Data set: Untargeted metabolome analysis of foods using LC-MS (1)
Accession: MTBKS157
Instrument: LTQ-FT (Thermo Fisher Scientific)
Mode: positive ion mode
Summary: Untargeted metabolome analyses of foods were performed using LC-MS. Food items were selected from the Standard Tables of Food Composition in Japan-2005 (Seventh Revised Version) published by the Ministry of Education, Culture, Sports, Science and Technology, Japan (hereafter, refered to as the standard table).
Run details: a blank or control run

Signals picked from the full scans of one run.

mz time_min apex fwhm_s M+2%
789.150 66.59 4.5e3 24 -
364.269 66.59 3.4e3 38 -
424.935 66.59 3.3e3 26 -
394.582 66.59 2.8e3 22 -
311.221 66.59 2.6e3 36 -
502.191 66.59 2.5e3 19 -
1380.971 66.62 3.6e3 26 -
552.416 66.65 4.2e3 28 -
392.287 66.65 2.8e3 13 -
424.939 66.68 3.5e3 17 -
396.259 66.68 2.8e3 13 -
343.266 66.74 3.7e3 11 -
422.256 66.74 3.1e3 44 -
690.499 66.78 5.7e3 19 -
392.287 66.78 3.1e3 17 -
613.760 66.81 4.6e3 11 -
690.478 66.81 4.5e3 13 -
789.130 66.84 4.7e3 15 -
552.396 66.84 3.9e3 13 -
394.573 66.84 3.2e3 11 -
360.238 66.84 2.9e3 21 -
408.277 66.87 4.3e3 19 -
424.923 66.87 3.2e3 15 -
422.256 66.87 2.5e3 48 -
789.142 66.93 5.4e3 13 -
394.591 66.99 2.6e3 29 -
789.177 67.02 4.2e3 14 -
552.432 67.02 3.9e3 10 -
373.240 67.02 3.6e3 41 -
424.948 67.02 3.2e3 14 -
613.819 67.09 2.5e3 14 -
552.412 67.12 3.3e3 14 -
359.261 67.12 3.1e3 21 -
394.583 67.15 3.0e3 14 -
392.287 67.19 3.4e3 35 -
424.923 67.19 3.0e3 23 -
394.571 67.19 3.0e3 17 -
357.245 67.22 5.1e3 92 -
373.240 67.22 2.9e3 25 -
311.221 67.25 2.7e3 23 -
789.130 67.28 4.2e3 16 -
343.266 67.28 3.9e3 25 -
1380.940 67.28 3.6e3 11 -
359.261 67.28 3.4e3 18 -
502.188 67.31 2.6e3 23 -
249.206 67.35 3.3e3 19 -
355.230 67.35 3.2e3 25 -
613.770 67.38 5.5e3 35 -
364.269 67.38 3.6e3 22 -
380.228 67.38 2.5e3 29 -
424.914 67.41 3.3e3 25 -
394.565 67.41 3.2e3 12 -
376.287 67.41 2.7e3 41 -
360.238 67.41 2.7e3 43 -
613.797 67.45 5.4e3 12 -
440.267 67.45 4.1e3 56 -
552.420 67.45 3.3e3 12 -
341.250 67.45 3.3e3 12 -
424.941 67.45 2.6e3 16 -
458.278 67.45 2.5e3 41 -
613.789 67.48 5.8e3 14 -
357.245 67.48 4.5e3 69 -
424.935 67.48 3.0e3 8 -
355.230 67.51 3.1e3 10 -
390.267 67.55 3.1e3 58 -
690.483 67.58 5.3e3 11 -
552.391 67.58 3.4e3 15 -
424.920 67.58 2.8e3 17 -
373.240 67.61 3.3e3 29 -
396.259 67.61 2.5e3 35 -
613.774 67.64 5.8e3 13 -
613.779 67.64 4.2e3 13 -
440.267 67.64 3.9e3 31 -
552.398 67.64 3.3e3 13 -
424.927 67.64 3.0e3 17 -
394.576 67.64 2.8e3 17 -
690.534 67.70 5.9e3 13 -
426.288 67.70 4.6e3 41 -
341.250 67.74 3.9e3 17 -
613.795 67.77 5.4e3 12 -
690.516 67.77 5.2e3 12 -
552.414 67.77 4.2e3 14 -
920.673 67.77 2.6e3 10 -
789.155 67.80 4.4e3 14 -
394.584 67.80 3.6e3 23 -
1380.976 67.80 3.4e3 14 -
311.221 67.80 3.2e3 31 -
392.287 67.80 3.1e3 29 -
424.937 67.80 3.0e3 16 -
390.267 67.80 2.7e3 10 -
1104.793 67.80 2.5e3 31 -
327.271 67.83 2.8e3 50 -
396.259 67.83 2.5e3 21 -
426.288 67.87 4.5e3 10 -
359.261 67.87 3.8e3 29 -
249.206 67.87 2.8e3 21 -
422.256 67.87 2.6e3 31 -
343.266 67.90 4.0e3 54 -
341.250 67.90 3.8e3 29 -
394.572 67.90 3.7e3 40 -
